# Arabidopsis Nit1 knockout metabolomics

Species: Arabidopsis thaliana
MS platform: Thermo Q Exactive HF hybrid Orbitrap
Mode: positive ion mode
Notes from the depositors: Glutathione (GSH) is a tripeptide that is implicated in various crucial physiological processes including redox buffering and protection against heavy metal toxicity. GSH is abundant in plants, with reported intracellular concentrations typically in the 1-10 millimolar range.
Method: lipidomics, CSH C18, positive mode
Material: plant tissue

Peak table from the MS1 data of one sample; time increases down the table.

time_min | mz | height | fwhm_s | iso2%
9.75 | 726.6983 | 4.6e5 | 4 | -
9.76 | 731.6537 | 5.6e5 | 4 | -
9.79 | 708.6666 | 1.1e6 | 5 | 18
9.80 | 927.7426 | 4.7e6 | 4 | 26
9.81 | 214.1021 | 1.4e6 | 12 | -
9.81 | 214.1056 | 6.2e5 | 22 | -
9.82 | 967.8310 | 5.3e5 | 5 | -
9.83 | 970.8448 | 5.5e5 | 4 | 29
9.84 | 857.7523 | 1.9e6 | 4 | 26
9.84 | 817.7596 | 1.7e6 | 4 | 21
9.84 | 966.8273 | 9.5e5 | 5 | -
9.84 | 673.5932 | 7.7e5 | 5 | -
9.84 | 834.7867 | 5.8e5 | 4 | -
9.87 | 682.6512 | 3.6e6 | 7 | 14
9.87 | 163.1330 | 1.8e6 | 87 | -
9.87 | 679.6193 | 1.6e6 | 6 | 13
9.87 | 687.6072 | 1.1e6 | 4 | -
9.87 | 992.8774 | 8.0e5 | 9 | -
9.87 | 1022.8914 | 4.8e5 | 6 | -
9.88 | 545.5091 | 1.7e6 | 4 | 9
9.88 | 160.0760 | 9.0e5 | 3 | -
9.89 | 812.7294 | 3.0e6 | 4 | 19
9.89 | 209.0811 | 1.2e6 | 8 | -
9.89 | 817.6853 | 9.2e5 | 3 | 10
9.89 | 167.0342 | 5.5e5 | 8 | -
9.89 | 711.5496 | 5.5e5 | 3 | -
9.91 | 297.2582 | 9.7e5 | 3 | -
9.91 | 257.2268 | 4.6e5 | 4 | -
9.91 | 369.3522 | 6.0e5 | 3 | -
9.93 | 203.1797 | 1.1e6 | 3 | -
9.93 | 664.6039 | 7.9e5 | 3 | -
9.93 | 191.1795 | 6.4e5 | 3 | -
9.93 | 725.5647 | 6.1e5 | 3 | 26
9.98 | 141.0006 | 4.4e6 | 109 | -
9.98 | 214.1020 | 1.4e6 | 10 | -
10.01 | 672.6299 | 6.2e5 | 5 | -
10.01 | 545.5090 | 2.6e6 | 3 | 8
10.01 | 817.6844 | 8.2e5 | 3 | 18
10.01 | 477.4463 | 7.0e5 | 5 | -
10.04 | 214.0742 | 7.1e5 | 28 | -
10.04 | 214.1090 | 4.6e5 | 14 | -
10.05 | 893.7001 | 5.3e5 | 4 | -
10.05 | 381.3520 | 4.6e5 | 6 | -
10.06 | 846.7557 | 1.9e6 | 4 | 19
10.06 | 851.7108 | 7.7e5 | 4 | 11
10.06 | 839.6686 | 9.1e5 | 3 | 25
10.07 | 904.7456 | 3.5e6 | 5 | -
10.09 | 709.5906 | 3.3e6 | 4 | 14
10.09 | 774.7130 | 2.1e6 | 5 | 20
10.10 | 687.6090 | 7.2e5 | 4 | -
10.11 | 905.7493 | 1.1e6 | 5 | -
10.11 | 683.5748 | 5.0e6 | 2 | 14
10.11 | 1014.8287 | 5.0e6 | 3 | 33
10.11 | 1022.8910 | 1.9e6 | 5 | 32
10.11 | 1019.7836 | 1.4e6 | 3 | 38
10.11 | 203.1796 | 1.1e6 | 2 | -
10.11 | 747.6083 | 1.1e6 | 2 | 19
10.11 | 299.2736 | 1.0e6 | 3 | -
10.11 | 690.6195 | 7.7e5 | 2 | -
10.11 | 1027.8460 | 7.2e5 | 6 | -
10.11 | 670.6510 | 6.8e5 | 3 | -
10.11 | 1010.8910 | 6.5e5 | 5 | -
10.11 | 395.3676 | 5.6e5 | 3 | -
10.11 | 245.2268 | 5.5e5 | 2 | -
10.11 | 968.8652 | 5.1e5 | 5 | -
10.11 | 339.3050 | 4.8e5 | 3 | -
10.11 | 205.1955 | 4.8e5 | 2 | -
10.11 | 271.2424 | 4.6e5 | 3 | -
10.14 | 214.1018 | 1.2e6 | 3 | -
10.14 | 1028.8497 | 5.1e5 | 6 | -
10.15 | 932.7680 | 4.9e5 | 4 | -
10.16 | 160.0758 | 1.1e6 | 3 | -
10.16 | 945.7318 | 6.9e5 | 4 | -
10.18 | 931.7644 | 1.9e6 | 4 | -
10.19 | 686.6459 | 3.0e6 | 4 | 15
10.19 | 681.6338 | 1.6e6 | 4 | 17
10.19 | 209.0811 | 1.5e6 | 4 | -
10.19 | 994.8906 | 1.2e6 | 6 | 22
10.19 | 279.1527 | 9.0e5 | 4 | -
10.19 | 952.8265 | 8.5e5 | 7 | -
10.19 | 946.7351 | 5.0e5 | 4 | -
10.19 | 756.7306 | 5.6e5 | 3 | -
10.21 | 999.8561 | 6.5e5 | 4 | 31
10.22 | 790.7813 | 4.2e6 | 3 | 19
10.22 | 754.7295 | 3.6e6 | 3 | -
10.22 | 759.6848 | 2.8e6 | 3 | 13
10.22 | 131.1625 | 2.4e6 | 13 | -
10.22 | 414.2702 | 5.8e5 | 6 | -
10.22 | 719.6926 | 5.7e5 | 3 | -
10.22 | 425.8019 | 5.6e5 | 4 | -
10.22 | 950.8185 | 1.8e6 | 5 | -
10.22 | 955.7742 | 8.7e5 | 5 | 23
10.25 | 999.8098 | 9.2e5 | 4 | 25
10.25 | 749.6238 | 4.6e5 | 5 | -
10.29 | 994.8556 | 1.7e6 | 5 | 35
10.29 | 736.6984 | 5.4e5 | 3 | -
10.30 | 161.1326 | 4.9e5 | 5 | -
10.30 | 243.2111 | 4.6e5 | 3 | -
10.31 | 545.5088 | 4.9e6 | 4 | 12
10.31 | 1000.8509 | 4.1e6 | 4 | 27
